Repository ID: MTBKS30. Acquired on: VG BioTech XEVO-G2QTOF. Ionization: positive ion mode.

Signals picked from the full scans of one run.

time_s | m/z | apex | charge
390 | 439.283 | 2.3e2 | -
390 | 143.039 | 2.0e2 | -
390 | 163.041 | 1.7e2 | -
390 | 131.534 | 1.4e2 | -
390 | 156.991 | 1.2e2 | -
391 | 609.220 | 1.3e2 | -
391 | 186.957 | 2.5e2 | -
391 | 125.093 | 3.0e2 | -
391 | 517.228 | 2.4e2 | -
391 | 456.282 | 1.8e2 | -
391 | 417.241 | 1.3e2 | -
392 | 437.266 | 3.5e2 | 1
392 | 125.096 | 2.8e2 | -
392 | 267.173 | 2.7e2 | -
392 | 265.159 | 1.5e2 | -
392 | 90.502 | 1.4e2 | -
392 | 409.271 | 1.3e2 | -
392 | 295.225 | 1.2e2 | -
392 | 553.267 | 1.4e2 | -
392 | 455.286 | 3.8e2 | 1
392 | 195.991 | 1.5e2 | -
392 | 436.250 | 1.2e2 | -
393 | 172.104 | 3.8e2 | -
393 | 437.273 | 2.4e2 | -
393 | 455.274 | 3.8e2 | -
393 | 527.236 | 1.8e2 | -
393 | 190.958 | 1.5e2 | -
393 | 199.991 | 1.4e2 | -
393 | 489.297 | 1.4e2 | -
393 | 509.232 | 2.5e2 | -
393 | 163.039 | 2.0e2 | -
393 | 156.989 | 1.9e2 | -
394 | 516.333 | 1.8e2 | -
394 | 293.206 | 1.6e2 | -
394 | 197.152 | 1.3e2 | -
394 | 311.223 | 1.2e2 | -
394 | 488.302 | 3.2e2 | -
394 | 90.505 | 2.2e2 | -
394 | 111.520 | 1.4e2 | -
394 | 471.271 | 4.0e2 | -
394 | 140.993 | 1.4e2 | -
394 | 188.958 | 1.3e2 | -
394 | 437.257 | 1.3e2 | -
394 | 552.286 | 1.3e2 | -
395 | 435.251 | 1.4e2 | -
395 | 295.229 | 1.4e2 | -
395 | 516.342 | 2.0e2 | -
395 | 184.988 | 2.5e2 | -
395 | 182.984 | 1.2e2 | -
395 | 171.140 | 1.9e2 | -
395 | 267.171 | 1.3e2 | -
396 | 143.037 | 1.3e2 | -
396 | 169.973 | 2.5e2 | -
396 | 185.154 | 1.7e2 | -
396 | 224.170 | 2.0e2 | -
396 | 169.086 | 1.9e2 | -
396 | 488.295 | 1.3e2 | -
396 | 185.151 | 1.5e2 | -
397 | 139.990 | 1.9e2 | -
397 | 113.015 | 1.8e2 | -
397 | 135.115 | 1.4e2 | -
398 | 365.138 | 2.1e2 | -
398 | 112.519 | 1.8e2 | -
398 | 142.123 | 1.6e2 | -
399 | 153.130 | 1.9e2 | -
399 | 267.176 | 1.6e2 | -
399 | 128.950 | 2.4e2 | -
399 | 199.029 | 1.2e2 | -
399 | 169.978 | 2.6e2 | -
399 | 488.304 | 2.1e2 | -
399 | 199.170 | 1.2e2 | -
399 | 148.061 | 1.5e2 | -
400 | 435.261 | 1.7e2 | -
400 | 169.970 | 1.3e2 | -
400 | 199.990 | 1.3e2 | -
400 | 471.269 | 1.2e2 | -
400 | 224.169 | 2.1e2 | -
400 | 154.990 | 1.6e2 | -
400 | 131.532 | 1.6e2 | -
400 | 143.040 | 2.5e2 | -
400 | 435.252 | 2.1e2 | -
401 | 295.226 | 1.8e2 | -
401 | 516.329 | 1.2e2 | -
401 | 533.237 | 1.5e2 | -
401 | 139.987 | 1.9e2 | -
401 | 188.959 | 1.9e2 | -
401 | 184.985 | 3.8e2 | -
401 | 90.505 | 2.6e2 | -
401 | 293.210 | 2.0e2 | -
402 | 224.161 | 2.2e2 | -
402 | 128.948 | 1.3e2 | -
402 | 169.085 | 3.0e2 | -
402 | 184.982 | 3.0e2 | -
402 | 171.147 | 2.3e2 | -
402 | 102.012 | 1.9e2 | -
402 | 163.037 | 2.1e2 | -
402 | 766.420 | 1.3e2 | -
402 | 223.170 | 1.3e2 | -
403 | 749.348 | 1.7e2 | -
403 | 91.502 | 1.2e2 | -
403 | 749.372 | 4.0e2 | 1
403 | 90.505 | 2.7e2 | -
403 | 169.974 | 2.4e2 | -
403 | 437.268 | 1.9e2 | -
403 | 405.280 | 1.4e2 | -
403 | 690.352 | 2.5e2 | -
403 | 766.394 | 2.0e2 | -
403 | 141.981 | 1.2e2 | -
403 | 224.165 | 3.8e2 | -
403 | 424.297 | 2.0e2 | -
403 | 487.264 | 1.9e2 | -
403 | 113.015 | 1.5e2 | -
403 | 186.977 | 1.3e2 | -
403 | 184.987 | 2.8e2 | -
404 | 689.353 | 4.1e2 | -
404 | 125.094 | 1.5e2 | -
404 | 139.988 | 2.4e2 | -
404 | 142.120 | 1.3e2 | -
404 | 111.520 | 3.2e2 | -
404 | 169.977 | 2.6e2 | -
404 | 190.956 | 1.7e2 | -
405 | 169.084 | 2.0e2 | -
405 | 149.930 | 2.0e2 | -
405 | 171.990 | 1.2e2 | -
405 | 112.518 | 1.7e2 | -
405 | 184.983 | 3.6e2 | -
405 | 186.981 | 1.7e2 | -
406 | 455.281 | 3.0e2 | -
406 | 535.248 | 1.3e2 | -
406 | 130.007 | 3.7e2 | -
406 | 128.950 | 2.3e2 | -
406 | 142.122 | 1.8e2 | -
406 | 188.960 | 1.5e2 | -
406 | 186.978 | 1.4e2 | -
406 | 167.144 | 1.3e2 | -
406 | 153.128 | 2.0e2 | -
407 | 147.930 | 1.7e2 | -
407 | 564.346 | 1.4e2 | -
407 | 501.281 | 1.3e2 | -
407 | 455.292 | 1.2e2 | -
407 | 449.225 | 2.9e2 | -
407 | 283.165 | 2.5e2 | -
407 | 169.977 | 2.2e2 | -
407 | 102.011 | 1.8e2 | -
407 | 451.238 | 1.7e2 | -
407 | 349.178 | 1.4e2 | -
407 | 467.244 | 3.8e2 | 1
407 | 195.990 | 1.3e2 | -
408 | 159.964 | 1.3e2 | -
409 | 188.953 | 1.9e2 | -
409 | 171.995 | 1.8e2 | -
409 | 91.503 | 1.6e2 | -
409 | 435.250 | 1.4e2 | -
409 | 130.971 | 1.2e2 | -
409 | 269.187 | 3.7e2 | 1
410 | 488.302 | 3.6e2 | -
410 | 293.207 | 2.0e2 | -
410 | 90.503 | 1.2e2 | -
410 | 518.339 | 1.2e2 | -
410 | 141.979 | 1.5e2 | -
410 | 295.225 | 3.4e2 | -
410 | 455.272 | 2.8e2 | -
410 | 435.245 | 2.6e2 | -
410 | 471.271 | 2.3e2 | -
410 | 271.275 | 1.4e2 | -
411 | 527.241 | 2.8e2 | -
411 | 223.167 | 1.4e2 | -
411 | 190.957 | 2.4e2 | -
411 | 455.281 | 2.1e2 | -
411 | 369.208 | 1.2e2 | -
411 | 155.106 | 3.7e2 | -
411 | 490.306 | 2.3e2 | -
411 | 525.216 | 1.6e2 | -
411 | 456.285 | 1.5e2 | -
411 | 511.249 | 1.5e2 | -
411 | 186.952 | 1.3e2 | -
411 | 488.292 | 1.4e2 | -
412 | 163.039 | 1.5e2 | -
412 | 425.306 | 3.7e2 | -
412 | 292.611 | 2.1e2 | -
412 | 1004.580 | 1.5e2 | -
413 | 305.117 | 3.4e2 | -
413 | 518.305 | 2.6e2 | -
413 | 509.255 | 2.5e2 | -
413 | 751.394 | 2.0e2 | -
413 | 1019.619 | 1.4e2 | -
413 | 169.973 | 1.4e2 | -
413 | 415.208 | 1.3e2 | -
414 | 1018.586 | 3.4e2 | -
414 | 416.229 | 2.8e2 | -
414 | 634.324 | 2.5e2 | 1
414 | 282.604 | 2.5e2 | -
414 | 530.304 | 2.2e2 | -
414 | 171.078 | 2.1e2 | -
414 | 519.315 | 1.5e2 | -
414 | 107.085 | 1.4e2 | -
415 | 285.103 | 3.4e2 | -
415 | 509.249 | 2.3e2 | -
415 | 530.314 | 2.3e2 | -
415 | 518.318 | 1.6e2 | -
415 | 181.121 | 1.2e2 | -
418 | 130.004 | 2.1e2 | -
418 | 228.191 | 1.3e2 | -
419 | 186.957 | 1.8e2 | -
419 | 199.166 | 1.4e2 | -
419 | 675.256 | 1.2e2 | -
420 | 223.063 | 1.2e2 | -
420 | 91.502 | 1.6e2 | -
420 | 147.929 | 1.5e2 | -
420 | 113.017 | 1.5e2 | -
420 | 453.256 | 2.2e2 | -
420 | 139.987 | 2.1e2 | -
420 | 423.287 | 2.5e2 | -
420 | 280.097 | 1.9e2 | -
420 | 183.137 | 1.4e2 | -
420 | 153.132 | 1.3e2 | -
421 | 224.164 | 2.1e2 | -
421 | 504.280 | 1.9e2 | -
421 | 149.932 | 1.9e2 | -
421 | 167.142 | 1.7e2 | -
421 | 253.215 | 1.4e2 | -
421 | 525.229 | 1.7e2 | -
421 | 505.292 | 1.7e2 | -
421 | 143.041 | 1.5e2 | -
421 | 532.331 | 2.3e2 | -
421 | 265.163 | 1.9e2 | -
421 | 190.955 | 1.6e2 | -
421 | 186.980 | 1.3e2 | -
422 | 453.267 | 4.0e2 | -
422 | 489.296 | 1.2e2 | -
422 | 471.268 | 3.5e2 | -
422 | 441.293 | 3.3e2 | -
422 | 451.254 | 2.5e2 | -
422 | 147.117 | 1.4e2 | -
422 | 156.989 | 1.3e2 | -
422 | 324.215 | 3.9e2 | -
422 | 504.295 | 2.3e2 | -
422 | 139.990 | 2.3e2 | -
422 | 130.966 | 2.6e2 | -
422 | 163.041 | 1.3e2 | -
422 | 149.132 | 1.2e2 | -
422 | 459.306 | 1.4e2 | -
422 | 171.147 | 1.3e2 | -
422 | 89.504 | 1.2e2 | -
423 | 324.224 | 2.3e2 | -
423 | 112.517 | 2.0e2 | -
423 | 186.953 | 1.9e2 | -
423 | 293.212 | 1.7e2 | -
423 | 165.126 | 1.4e2 | -
423 | 517.336 | 1.5e2 | -
423 | 171.136 | 1.2e2 | -
423 | 184.985 | 3.4e2 | -
423 | 90.505 | 2.5e2 | -
423 | 436.252 | 2.3e2 | -
424 | 509.230 | 2.0e2 | -
424 | 488.286 | 1.7e2 | -
424 | 199.986 | 1.6e2 | -
424 | 128.950 | 1.6e2 | -
424 | 267.172 | 2.6e2 | -
424 | 253.218 | 1.5e2 | -
424 | 143.038 | 2.1e2 | -
424 | 147.119 | 1.6e2 | -
424 | 214.089 | 1.6e2 | -
424 | 516.331 | 1.4e2 | -
424 | 223.986 | 1.3e2 | -
424 | 110.019 | 2.6e2 | -
424 | 141.985 | 1.2e2 | -
425 | 185.154 | 1.6e2 | -
425 | 186.956 | 2.3e2 | -
425 | 102.012 | 1.8e2 | -
425 | 163.041 | 1.4e2 | -
425 | 267.192 | 1.2e2 | -
425 | 139.986 | 1.9e2 | -
425 | 469.268 | 1.4e2 | -
426 | 224.164 | 2.9e2 | -
426 | 130.050 | 1.2e2 | -
426 | 163.036 | 2.5e2 | -
426 | 112.521 | 1.5e2 | -
426 | 153.126 | 1.4e2 | -
428 | 110.022 | 2.4e2 | -
428 | 169.974 | 1.6e2 | -
428 | 469.257 | 1.5e2 | -
428 | 184.984 | 3.7e2 | -
428 | 267.178 | 2.0e2 | -
429 | 504.299 | 1.4e2 | -
429 | 485.253 | 1.4e2 | -
429 | 265.160 | 1.4e2 | -
429 | 142.122 | 1.3e2 | -
429 | 286.187 | 1.3e2 | -
429 | 130.006 | 2.7e2 | -
429 | 128.950 | 1.8e2 | -
429 | 139.989 | 1.5e2 | -
429 | 130.966 | 1.4e2 | -
429 | 186.978 | 1.2e2 | -
429 | 154.992 | 1.4e2 | -
430 | 283.166 | 2.7e2 | -
430 | 532.325 | 1.8e2 | -
430 | 90.506 | 1.8e2 | -
430 | 534.347 | 2.8e2 | -
430 | 527.242 | 3.5e2 | -
430 | 169.977 | 2.4e2 | -
430 | 265.156 | 2.3e2 | -
431 | 147.927 | 1.3e2 | -
431 | 471.279 | 3.4e2 | 1
431 | 528.250 | 2.1e2 | 1
431 | 113.100 | 1.5e2 | -
431 | 535.337 | 1.4e2 | -
431 | 301.177 | 3.3e2 | 1
431 | 435.260 | 3.0e2 | -
431 | 436.263 | 1.8e2 | -
431 | 139.992 | 2.0e2 | -
431 | 153.124 | 1.5e2 | -
432 | 163.040 | 1.6e2 | -
432 | 223.990 | 1.3e2 | -
432 | 284.614 | 1.3e2 | -
432 | 154.990 | 1.3e2 | -
432 | 199.988 | 1.3e2 | -
432 | 167.142 | 2.3e2 | -
432 | 534.360 | 1.7e2 | -
432 | 130.014 | 1.4e2 | -
432 | 140.994 | 1.2e2 | -
432 | 253.216 | 1.2e2 | -
433 | 169.087 | 2.3e2 | -
433 | 185.157 | 1.6e2 | -
433 | 182.984 | 1.5e2 | -
433 | 91.504 | 1.3e2 | -
433 | 167.146 | 1.8e2 | -
433 | 509.222 | 1.4e2 | -
433 | 141.981 | 1.2e2 | -
433 | 512.305 | 1.4e2 | -
434 | 451.263 | 2.5e2 | -
434 | 224.167 | 2.2e2 | -
434 | 188.957 | 1.6e2 | -
434 | 190.959 | 1.4e2 | -
434 | 224.163 | 2.5e2 | -
434 | 156.989 | 1.7e2 | -
434 | 253.220 | 1.3e2 | -
434 | 416.238 | 1.3e2 | -
434 | 149.131 | 1.2e2 | -
434 | 500.299 | 2.2e2 | 1
434 | 183.135 | 1.2e2 | -
435 | 437.265 | 3.0e2 | -
435 | 190.953 | 1.9e2 | -
435 | 112.517 | 1.5e2 | -
436 | 147.931 | 1.8e2 | -
436 | 130.963 | 1.5e2 | -
436 | 195.991 | 1.3e2 | -
436 | 224.159 | 1.3e2 | -
436 | 130.008 | 2.6e2 | -
436 | 186.983 | 1.7e2 | -
438 | 128.951 | 2.2e2 | -
438 | 102.011 | 1.8e2 | -
438 | 223.991 | 1.8e2 | -
438 | 131.532 | 1.5e2 | -
438 | 163.041 | 1.4e2 | -
438 | 182.984 | 1.4e2 | -
438 | 295.226 | 2.4e2 | -
438 | 253.216 | 1.2e2 | -
439 | 224.164 | 2.9e2 | -
439 | 139.984 | 1.8e2 | -
439 | 90.506 | 3.6e2 | -
439 | 113.017 | 2.5e2 | -
439 | 223.985 | 1.9e2 | -
439 | 182.963 | 1.3e2 | -
439 | 163.149 | 1.2e2 | -
439 | 91.502 | 1.5e2 | -
439 | 188.962 | 1.9e2 | -
440 | 169.977 | 2.9e2 | -
440 | 199.173 | 1.7e2 | -
440 | 130.963 | 1.7e2 | -
440 | 253.221 | 1.5e2 | -
440 | 186.960 | 1.5e2 | -
440 | 283.168 | 1.7e2 | -
440 | 128.951 | 1.5e2 | -
440 | 171.152 | 1.3e2 | -
440 | 507.222 | 1.3e2 | -
440 | 130.049 | 1.3e2 | -
440 | 110.020 | 2.7e2 | -
440 | 169.084 | 2.0e2 | -
440 | 171.147 | 1.6e2 | -
440 | 433.237 | 1.4e2 | -
440 | 176.089 | 1.2e2 | -
440 | 228.270 | 1.2e2 | -
441 | 112.517 | 2.5e2 | 1
441 | 163.039 | 2.4e2 | -
441 | 195.994 | 1.4e2 | -
441 | 153.127 | 1.5e2 | -
441 | 253.217 | 1.3e2 | -
441 | 142.123 | 1.6e2 | -
441 | 141.984 | 1.4e2 | -
442 | 199.171 | 2.8e2 | -
442 | 165.982 | 1.2e2 | -
442 | 186.955 | 1.8e2 | -
442 | 130.966 | 1.7e2 | -
442 | 223.993 | 1.4e2 | -
442 | 186.978 | 1.7e2 | -
443 | 182.965 | 1.4e2 | -
443 | 147.932 | 1.3e2 | -
443 | 140.998 | 1.5e2 | -
443 | 149.131 | 1.2e2 | -
